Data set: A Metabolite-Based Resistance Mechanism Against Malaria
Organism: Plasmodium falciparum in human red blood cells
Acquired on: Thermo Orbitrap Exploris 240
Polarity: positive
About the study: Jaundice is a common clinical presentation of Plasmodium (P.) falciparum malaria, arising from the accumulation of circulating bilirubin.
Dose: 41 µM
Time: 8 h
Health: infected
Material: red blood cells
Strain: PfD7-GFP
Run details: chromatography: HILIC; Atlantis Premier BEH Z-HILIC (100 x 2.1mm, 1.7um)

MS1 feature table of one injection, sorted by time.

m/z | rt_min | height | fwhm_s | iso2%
129.0657 | 2.51 | 1.2e5 | 4 | -
140.0816 | 2.51 | 1.1e5 | 4 | -
112.0867 | 2.51 | 1.1e5 | 6 | -
103.0864 | 2.51 | 1.1e5 | 5 | -
87.0551 | 2.51 | 8.7e4 | 5 | -
99.0915 | 2.51 | 7.6e4 | 11 | -
122.0710 | 2.51 | 6.3e4 | 4 | -
268.1037 | 2.53 | 8.6e4 | 18 | -
188.0663 | 2.54 | 8.0e4 | 13 | -
195.1224 | 2.56 | 3.5e5 | 79 | -
246.2060 | 2.56 | 1.0e5 | 13 | -
137.0407 | 2.56 | 6.8e4 | 12 | -
134.1174 | 2.57 | 4.6e5 | 5 | -
132.1017 | 2.57 | 2.0e5 | 13 | -
728.1889 | 2.57 | 1.4e5 | 25 | -
85.0758 | 2.59 | 3.7e5 | 7 | -
170.0809 | 2.59 | 3.4e5 | 11 | -
124.0867 | 2.59 | 3.0e5 | 4 | -
195.0986 | 2.59 | 1.0e5 | 13 | -
113.0708 | 2.59 | 7.1e4 | 5 | -
179.0925 | 2.59 | 6.7e4 | 6 | -
182.1033 | 2.60 | 3.4e5 | 14 | -
130.1588 | 2.60 | 2.4e5 | 39 | -
311.0396 | 2.60 | 6.7e4 | 12 | -
750.2187 | 2.62 | 6.1e4 | 15 | -
138.0425 | 2.65 | 4.2e5 | 15 | -
83.0602 | 2.65 | 4.1e5 | 62 | -
76.0391 | 2.65 | 3.2e5 | 6 | -
123.0551 | 2.65 | 1.9e5 | 159 | -
137.0498 | 2.65 | 1.7e5 | 5 | -
110.0711 | 2.65 | 1.5e5 | 4 | -
87.0914 | 2.65 | 1.4e5 | 5 | -
81.0445 | 2.65 | 1.3e5 | 14 | -
126.1024 | 2.65 | 9.4e4 | 6 | -
140.0816 | 2.65 | 9.3e4 | 7 | -
113.0707 | 2.65 | 8.1e4 | 4 | -
137.0509 | 2.65 | 7.7e4 | 4 | -
137.0422 | 2.67 | 2.6e5 | 12 | 15
68.4644 | 2.68 | 4.3e5 | 15 | -
171.1489 | 2.68 | 2.5e5 | 8 | -
307.1219 | 2.68 | 1.3e5 | 14 | -
680.4787 | 2.68 | 1.3e5 | 26 | -
287.0803 | 2.68 | 1.2e5 | 138 | -
209.1016 | 2.68 | 1.1e5 | 16 | -
251.1386 | 2.68 | 8.2e4 | 12 | -
118.0609 | 2.68 | 7.2e4 | 16 | -
663.4522 | 2.68 | 6.7e4 | 26 | -
137.0490 | 2.70 | 1.8e5 | 8 | -
337.1323 | 2.70 | 1.2e5 | 17 | -
616.2038 | 2.70 | 7.4e4 | 24 | -
76.0391 | 2.73 | 3.4e5 | 14 | -
276.1008 | 2.76 | 1.7e5 | 16 | -
158.1537 | 2.76 | 1.4e5 | 20 | -
232.1347 | 2.76 | 9.0e4 | 11 | -
729.1920 | 2.76 | 6.4e4 | 26 | -
94.0649 | 2.79 | 1.2e5 | 13 | -
124.0391 | 2.80 | 2.2e5 | 17 | -
654.1307 | 2.80 | 6.2e4 | 24 | 42
651.1444 | 2.82 | 3.0e5 | 21 | 28
228.1954 | 2.82 | 2.0e5 | 119 | -
226.1005 | 2.82 | 1.1e5 | 18 | -
616.2084 | 2.82 | 7.9e4 | 18 | -
336.1627 | 2.84 | 1.8e5 | 7 | -
308.1314 | 2.84 | 1.3e5 | 7 | -
335.1663 | 2.84 | 9.1e4 | 7 | -
84.0806 | 2.85 | 1.8e5 | 35 | -
131.0813 | 2.87 | 1.1e5 | 6 | -
307.1350 | 2.87 | 6.5e4 | 7 | -
335.1422 | 2.87 | 6.4e4 | 7 | -
98.0710 | 2.88 | 2.8e5 | 5 | -
124.0867 | 2.88 | 1.2e5 | 5 | -
81.0445 | 2.88 | 8.1e4 | 6 | -
113.0707 | 2.88 | 5.8e4 | 5 | -
61.0395 | 2.90 | 4.5e5 | 14 | -
128.1180 | 2.90 | 5.3e4 | 4 | -
68.4644 | 2.93 | 3.3e5 | 23 | -
669.1787 | 2.93 | 7.9e4 | 15 | 32
697.2100 | 2.93 | 6.1e4 | 13 | 25
171.1489 | 2.94 | 2.7e5 | 11 | -
131.0813 | 2.97 | 1.8e5 | 5 | -
87.0914 | 2.97 | 1.6e5 | 5 | -
200.0849 | 2.97 | 1.4e5 | 12 | -
103.0864 | 2.97 | 7.8e4 | 4 | -
172.1329 | 2.99 | 2.1e5 | 91 | -
684.1629 | 2.99 | 1.3e5 | 43 | -
700.1368 | 2.99 | 7.1e4 | 35 | -
167.0925 | 3.01 | 1.1e5 | 23 | -
98.0710 | 3.02 | 4.1e5 | 11 | -
81.0445 | 3.02 | 1.4e5 | 10 | -
128.1180 | 3.05 | 4.2e5 | 5 | -
87.0914 | 3.05 | 3.6e5 | 4 | -
131.0813 | 3.05 | 2.9e5 | 6 | -
126.1023 | 3.05 | 2.0e5 | 5 | -
86.0792 | 3.05 | 1.3e5 | 7 | -
129.0656 | 3.05 | 1.1e5 | 14 | -
103.0864 | 3.05 | 9.9e4 | 7 | -
112.0867 | 3.05 | 7.9e4 | 7 | -
122.0710 | 3.05 | 6.2e4 | 14 | -
171.1489 | 3.07 | 2.6e5 | 16 | -
269.1256 | 3.07 | 6.0e4 | 15 | -
101.0707 | 3.08 | 3.3e5 | 14 | -
110.0710 | 3.08 | 1.9e5 | 7 | -
246.1868 | 3.08 | 8.2e4 | 13 | -
104.0704 | 3.08 | 7.3e4 | 27 | -
87.0551 | 3.08 | 6.1e4 | 9 | -
248.1412 | 3.08 | 5.6e4 | 16 | -
156.0765 | 3.08 | 5.4e4 | 7 | -
76.0391 | 3.10 | 3.0e5 | 16 | -
245.1281 | 3.10 | 1.1e5 | 16 | -
247.1352 | 3.10 | 6.1e4 | 15 | -
706.2184 | 3.10 | 5.9e4 | 36 | -
90.0547 | 3.11 | 1.5e5 | 31 | -
276.1801 | 3.13 | 9.2e4 | 19 | -
201.1383 | 3.13 | 6.5e4 | 17 | -
247.1503 | 3.15 | 5.3e4 | 15 | -
114.0659 | 3.16 | 3.1e5 | 10 | -
124.0866 | 3.16 | 2.5e5 | 4 | -
114.0659 | 3.22 | 4.0e5 | 9 | -
113.0707 | 3.22 | 7.6e4 | 5 | -
76.0391 | 3.25 | 2.9e5 | 17 | -
124.0867 | 3.30 | 1.6e5 | 4 | -
374.3007 | 3.36 | 5.9e4 | 37 | -
98.0710 | 3.38 | 3.0e5 | 4 | -
87.0914 | 3.38 | 2.9e5 | 4 | -
131.0812 | 3.38 | 1.8e5 | 4 | -
126.1023 | 3.38 | 1.5e5 | 5 | -
124.0867 | 3.38 | 1.2e5 | 4 | -
112.0867 | 3.38 | 7.5e4 | 7 | -
103.0863 | 3.38 | 7.1e4 | 4 | -
81.0445 | 3.38 | 6.8e4 | 4 | -
104.1067 | 3.39 | 4.8e5 | 3 | -
375.3211 | 3.39 | 6.3e4 | 43 | -
60.0806 | 3.41 | 1.6e5 | 16 | -
194.1172 | 3.42 | 1.4e5 | 56 | -
98.0710 | 3.44 | 4.4e5 | 6 | -
131.0812 | 3.44 | 2.8e5 | 3 | -
101.0707 | 3.44 | 2.6e5 | 23 | -
124.0867 | 3.44 | 2.5e5 | 5 | -
87.0914 | 3.44 | 2.1e5 | 4 | -
110.0710 | 3.44 | 1.6e5 | 4 | -
86.0792 | 3.44 | 1.2e5 | 5 | -
81.0445 | 3.44 | 1.2e5 | 3 | -
103.0864 | 3.44 | 9.2e4 | 4 | -
113.0707 | 3.44 | 8.6e4 | 4 | -
99.0550 | 3.44 | 6.9e4 | 5 | -
87.0551 | 3.44 | 5.7e4 | 8 | -
708.5102 | 3.45 | 5.6e4 | 40 | -
130.1588 | 3.47 | 2.5e5 | 64 | -
190.1070 | 3.48 | 2.8e5 | 22 | -
194.1172 | 3.48 | 1.3e5 | 8 | -
76.0391 | 3.52 | 3.1e5 | 11 | -
148.1137 | 3.55 | 5.3e5 | 15 | -
147.1173 | 3.55 | 1.4e5 | 27 | -
105.1037 | 3.61 | 1.9e5 | 8 | -
104.1208 | 3.61 | 7.4e4 | 7 | -
104.1003 | 3.61 | 5.6e4 | 6 | -
101.0708 | 3.62 | 3.1e5 | 6 | -
84.0806 | 3.62 | 2.1e5 | 75 | -
124.0867 | 3.62 | 1.6e5 | 5 | -
81.0446 | 3.62 | 1.2e5 | 4 | -
131.0813 | 3.62 | 9.4e4 | 5 | -
140.0816 | 3.62 | 8.8e4 | 5 | -
171.1489 | 3.67 | 2.1e5 | 8 | -
105.1133 | 3.68 | 1.2e5 | 6 | -
61.0476 | 3.70 | 1.8e5 | 10 | -
83.0602 | 3.72 | 4.8e5 | 9 | -
124.0866 | 3.72 | 4.8e5 | 5 | -
76.0391 | 3.72 | 3.0e5 | 9 | -
81.0445 | 3.72 | 2.8e5 | 7 | -
110.0710 | 3.72 | 2.7e5 | 7 | -
129.0656 | 3.72 | 1.5e5 | 6 | -
140.0816 | 3.72 | 1.3e5 | 6 | -
231.1699 | 3.72 | 1.3e5 | 21 | -
99.0551 | 3.72 | 1.2e5 | 6 | -
87.0551 | 3.72 | 7.8e4 | 7 | -
83.0602 | 3.75 | 4.3e5 | 6 | -
131.0812 | 3.75 | 3.5e5 | 6 | -
86.0792 | 3.75 | 1.5e5 | 6 | -
103.0865 | 3.75 | 1.0e5 | 6 | -
122.0710 | 3.75 | 6.1e4 | 13 | -
148.1137 | 3.76 | 5.2e5 | 6 | -
284.2063 | 3.76 | 1.1e5 | 24 | -
207.2063 | 3.76 | 6.1e4 | 12 | -
261.1304 | 3.76 | 5.7e4 | 18 | -
104.1091 | 3.79 | 5.0e5 | 11 | -
85.0758 | 3.79 | 4.0e5 | 5 | -
104.1026 | 3.79 | 1.9e5 | 10 | -
104.1116 | 3.79 | 1.4e5 | 8 | -
104.1009 | 3.79 | 1.2e5 | 7 | -
104.0921 | 3.79 | 1.1e5 | 9 | -
61.0478 | 3.81 | 1.7e5 | 5 | -
130.0972 | 3.81 | 7.6e4 | 19 | -
171.1489 | 3.82 | 2.2e5 | 9 | -
194.1172 | 3.85 | 9.2e4 | 6 | -
104.1220 | 3.85 | 7.0e4 | 4 | -
214.1434 | 3.92 | 6.8e4 | 14 | -
90.0547 | 3.99 | 1.6e5 | 32 | -
131.0813 | 3.99 | 1.5e5 | 8 | -
128.1180 | 3.99 | 1.2e5 | 7 | -
87.0915 | 3.99 | 1.1e5 | 7 | -
110.0710 | 3.99 | 1.0e5 | 9 | -
126.1023 | 3.99 | 7.5e4 | 6 | -
68.4644 | 3.99 | 7.2e4 | 33 | -
81.0445 | 4.03 | 5.4e4 | 5 | -
171.1489 | 4.04 | 2.5e5 | 16 | -
98.0711 | 4.04 | 2.1e5 | 6 | -
124.0867 | 4.04 | 1.2e5 | 5 | -
90.0548 | 4.12 | 1.6e5 | 11 | -
98.0711 | 4.13 | 4.1e5 | 4 | -
124.0867 | 4.13 | 2.3e5 | 4 | -
81.0445 | 4.13 | 1.2e5 | 6 | -
86.0792 | 4.13 | 8.7e4 | 6 | -
126.1023 | 4.13 | 7.9e4 | 5 | -
171.1489 | 4.15 | 2.6e5 | 4 | -
186.1485 | 4.16 | 1.9e5 | 40 | -
160.1285 | 4.16 | 1.3e5 | 18 | -
76.0391 | 4.18 | 3.0e5 | 24 | -
273.1383 | 4.18 | 1.1e5 | 47 | -
201.9754 | 4.18 | 9.8e4 | 12 | -
287.1538 | 4.18 | 6.5e4 | 45 | -
651.1444 | 4.20 | 1.1e5 | 15 | 31
393.3385 | 4.20 | 8.4e4 | 16 | -
206.1206 | 4.20 | 5.5e4 | 22 | -
171.1489 | 4.21 | 2.3e5 | 6 | -
137.0456 | 4.21 | 2.1e5 | 23 | -
375.3211 | 4.21 | 8.8e4 | 23 | -
374.3008 | 4.23 | 1.4e5 | 17 | -
291.0696 | 4.23 | 7.0e4 | 23 | -
307.0435 | 4.23 | 6.7e4 | 21 | -
654.1310 | 4.23 | 5.6e4 | 15 | -
259.1226 | 4.23 | 5.4e4 | 45 | -
202.9732 | 4.23 | 5.3e4 | 12 | -
83.0602 | 4.24 | 3.3e5 | 59 | -
101.0595 | 4.24 | 2.6e5 | 20 | -
269.0877 | 4.24 | 1.7e5 | 20 | -
98.0711 | 4.26 | 4.3e5 | 4 | -
87.0915 | 4.26 | 3.0e5 | 3 | -
101.0707 | 4.26 | 3.0e5 | 18 | -
131.0813 | 4.26 | 2.8e5 | 3 | -
124.0867 | 4.26 | 2.5e5 | 3 | -
126.1024 | 4.26 | 1.9e5 | 7 | -
110.0711 | 4.26 | 1.8e5 | 4 | -
86.0792 | 4.26 | 1.1e5 | 6 | -
81.0445 | 4.26 | 1.1e5 | 18 | -
129.0657 | 4.26 | 1.0e5 | 7 | -
140.0817 | 4.26 | 8.2e4 | 5 | -
103.0864 | 4.26 | 8.2e4 | 4 | -
113.0707 | 4.26 | 6.5e4 | 4 | -
99.0551 | 4.26 | 6.4e4 | 7 | -
122.0711 | 4.26 | 5.9e4 | 4 | -
87.0551 | 4.26 | 5.4e4 | 5 | -
76.0755 | 4.27 | 4.7e5 | 16 | -
160.1374 | 4.34 | 9.2e4 | 11 | -
74.0711 | 4.38 | 8.4e4 | 13 | -
112.0503 | 4.38 | 5.9e4 | 21 | -
134.0809 | 4.38 | 5.8e4 | 16 | -
184.9852 | 4.44 | 2.1e5 | 136 | -
131.0813 | 4.44 | 1.2e5 | 6 | -
124.0867 | 4.47 | 1.7e5 | 7 | -
84.0806 | 4.47 | 1.3e5 | 43 | -
87.0914 | 4.47 | 1.1e5 | 9 | -
128.1180 | 4.47 | 1.1e5 | 7 | -
126.1023 | 4.47 | 5.4e4 | 5 | -
194.1172 | 4.54 | 1.4e5 | 48 | -
195.1224 | 4.55 | 3.5e5 | 69 | -
365.1272 | 4.60 | 7.1e4 | 35 | -
707.4898 | 4.61 | 5.5e4 | 74 | -
98.0711 | 4.69 | 4.0e5 | 3 | -
171.1489 | 4.69 | 2.6e5 | 30 | -
124.0867 | 4.69 | 2.1e5 | 3 | -
87.0915 | 4.69 | 1.7e5 | 4 | -
131.0813 | 4.69 | 1.5e5 | 5 | -
110.0711 | 4.69 | 1.3e5 | 4 | -
126.1023 | 4.69 | 9.0e4 | 5 | -
103.0864 | 4.69 | 8.2e4 | 5 | -
86.0792 | 4.69 | 6.1e4 | 6 | -
113.0707 | 4.69 | 5.3e4 | 7 | -
188.1278 | 4.70 | 9.5e4 | 83 | -
706.2183 | 4.70 | 7.2e4 | 22 | -
684.1630 | 4.72 | 5.3e4 | 34 | -
118.0860 | 4.74 | 2.2e5 | 58 | -
173.1094 | 4.74 | 1.6e5 | 6 | -
186.2213 | 4.74 | 1.0e5 | 115 | -
246.0903 | 4.75 | 2.4e5 | 18 | -
172.1329 | 4.77 | 1.9e5 | 36 | -
172.1087 | 4.77 | 1.6e5 | 4 | -
166.0813 | 4.77 | 1.1e5 | 7 | -
287.0803 | 4.80 | 1.3e5 | 117 | -
68.4644 | 4.80 | 8.7e4 | 27 | -
173.1094 | 4.83 | 2.6e5 | 6 | -
782.2573 | 4.86 | 2.7e5 | 21 | -
171.1489 | 4.86 | 2.5e5 | 7 | -
787.2743 | 4.86 | 2.0e5 | 20 | -
172.1016 | 4.87 | 9.3e4 | 14 | -
124.0867 | 4.89 | 3.4e5 | 6 | -
83.0602 | 4.89 | 3.0e5 | 29 | -
131.0813 | 4.89 | 2.1e5 | 5 | -
87.0915 | 4.89 | 1.8e5 | 6 | -
110.0711 | 4.89 | 1.6e5 | 4 | -
140.0816 | 4.89 | 8.4e4 | 4 | -
781.2541 | 4.92 | 4.7e5 | 20 | -
132.1039 | 4.92 | 2.3e5 | 5 | -
174.0383 | 4.93 | 5.1e5 | 13 | -
302.1164 | 4.93 | 1.8e5 | 18 | -
131.0490 | 4.93 | 8.9e4 | 17 | -
133.0987 | 4.93 | 8.0e4 | 7 | -
210.0497 | 4.93 | 5.7e4 | 18 | -
171.1027 | 4.95 | 4.4e5 | 16 | -
170.1173 | 4.95 | 1.6e5 | 43 | -
149.0594 | 4.95 | 1.5e5 | 17 | -
196.0938 | 4.95 | 1.5e5 | 16 | -
106.0860 | 4.95 | 1.3e5 | 10 | -
783.2610 | 4.95 | 9.5e4 | 19 | -
137.0707 | 4.95 | 9.1e4 | 15 | -
495.3420 | 4.95 | 8.5e4 | 19 | -
173.1031 | 4.95 | 6.9e4 | 11 | -
155.0796 | 4.95 | 6.7e4 | 18 | -
92.1100 | 4.97 | 2.9e5 | 7 | -
103.0540 | 4.97 | 5.7e4 | 16 | -
172.1022 | 4.98 | 1.1e5 | 6 | -
167.0832 | 4.98 | 8.7e4 | 21 | -
133.0986 | 4.98 | 8.7e4 | 4 | -
225.1311 | 5.00 | 4.1e5 | 19 | -
76.0391 | 5.00 | 3.2e5 | 20 | -
282.1807 | 5.00 | 6.5e4 | 14 | -
60.0443 | 5.01 | 5.3e5 | 10 | -
204.1174 | 5.01 | 3.1e5 | 5 | -
212.1060 | 5.03 | 5.9e4 | 32 | -
132.0983 | 5.04 | 3.0e5 | 10 | -
205.1198 | 5.04 | 1.4e5 | 12 | -
204.1122 | 5.04 | 8.0e4 | 13 | -
204.1162 | 5.06 | 3.2e5 | 13 | -
90.0547 | 5.06 | 1.7e5 | 62 | -
240.1227 | 5.09 | 3.1e5 | 20 | -
132.1050 | 5.11 | 3.5e5 | 12 | -
138.1155 | 5.11 | 2.5e5 | 16 | -
106.0861 | 5.11 | 9.4e4 | 3 | -
139.1224 | 5.11 | 8.4e4 | 5 | -
85.0283 | 5.11 | 6.4e4 | 23 | -
745.2744 | 5.11 | 5.8e4 | 19 | -
158.1173 | 5.12 | 2.5e5 | 19 | -
133.0987 | 5.12 | 1.8e5 | 15 | -
85.0758 | 5.14 | 3.1e5 | 4 | -
205.1197 | 5.14 | 2.0e5 | 10 | -
60.0442 | 5.15 | 4.1e5 | 31 | -
204.1166 | 5.15 | 3.2e5 | 15 | -
204.1276 | 5.15 | 3.1e5 | 17 | -
100.1119 | 5.15 | 8.9e4 | 11 | -
139.1224 | 5.15 | 7.4e4 | 9 | -
204.1327 | 5.15 | 6.6e4 | 22 | -
145.0493 | 5.15 | 5.6e4 | 10 | -
794.5462 | 5.15 | 5.5e4 | 17 | -
749.2761 | 5.17 | 1.2e5 | 15 | -
145.1333 | 5.18 | 9.1e4 | 17 | -
173.1281 | 5.18 | 7.9e4 | 19 | -
243.1699 | 5.18 | 7.6e4 | 24 | -
204.1344 | 5.18 | 6.5e4 | 16 | -
76.0391 | 5.20 | 3.0e5 | 5 | -
118.0861 | 5.20 | 2.1e5 | 6 | -
319.1156 | 5.20 | 7.0e4 | 13 | -
663.4521 | 5.20 | 5.9e4 | 13 | -
360.1984 | 5.21 | 3.5e5 | 11 | -
192.1227 | 5.21 | 2.2e5 | 83 | -
447.2553 | 5.21 | 1.7e5 | 12 | -
461.3577 | 5.21 | 1.7e5 | 19 | -
619.1625 | 5.21 | 1.6e5 | 38 | -
170.1173 | 5.21 | 1.2e5 | 36 | -
754.2868 | 5.21 | 1.2e5 | 15 | -
680.4788 | 5.21 | 9.0e4 | 47 | -
275.0532 | 5.21 | 8.4e4 | 16 | -
68.4644 | 5.21 | 8.2e4 | 18 | -
360.3619 | 5.21 | 7.3e4 | 264 | -
374.2140 | 5.21 | 7.0e4 | 11 | -
234.0266 | 5.21 | 7.0e4 | 17 | -
269.0877 | 5.21 | 5.5e4 | 15 | -
200.1278 | 5.23 | 5.0e5 | 16 | -
307.0433 | 5.23 | 8.3e4 | 12 | -
76.0391 | 5.28 | 2.9e5 | 3 | -
79.0210 | 5.28 | 2.9e5 | 14 | -
124.0867 | 5.29 | 1.5e5 | 5 | -
131.0814 | 5.29 | 1.3e5 | 5 | -
110.0711 | 5.29 | 1.1e5 | 5 | -
87.0915 | 5.29 | 8.6e4 | 4 | -
122.0709 | 5.29 | 5.9e4 | 5 | -
195.1224 | 5.34 | 3.3e5 | 38 | -
90.0547 | 5.34 | 1.5e5 | 7 | -
194.1172 | 5.34 | 1.3e5 | 6 | -
100.1118 | 5.34 | 7.8e4 | 18 | -
202.1435 | 5.34 | 7.0e4 | 18 | -
200.1278 | 5.35 | 5.1e5 | 14 | -
76.0391 | 5.35 | 2.9e5 | 12 | -
171.1489 | 5.37 | 2.5e5 | 31 | -
166.0859 | 5.37 | 1.8e5 | 18 | -
139.1223 | 5.37 | 5.3e4 | 6 | -
101.0707 | 5.40 | 1.7e5 | 14 | -
194.1171 | 5.40 | 1.2e5 | 4 | -
262.0852 | 5.40 | 5.9e4 | 13 | -
374.3006 | 5.41 | 6.9e4 | 16 | -
133.0986 | 5.43 | 5.9e4 | 5 | -
144.0958 | 5.44 | 5.5e4 | 10 | -
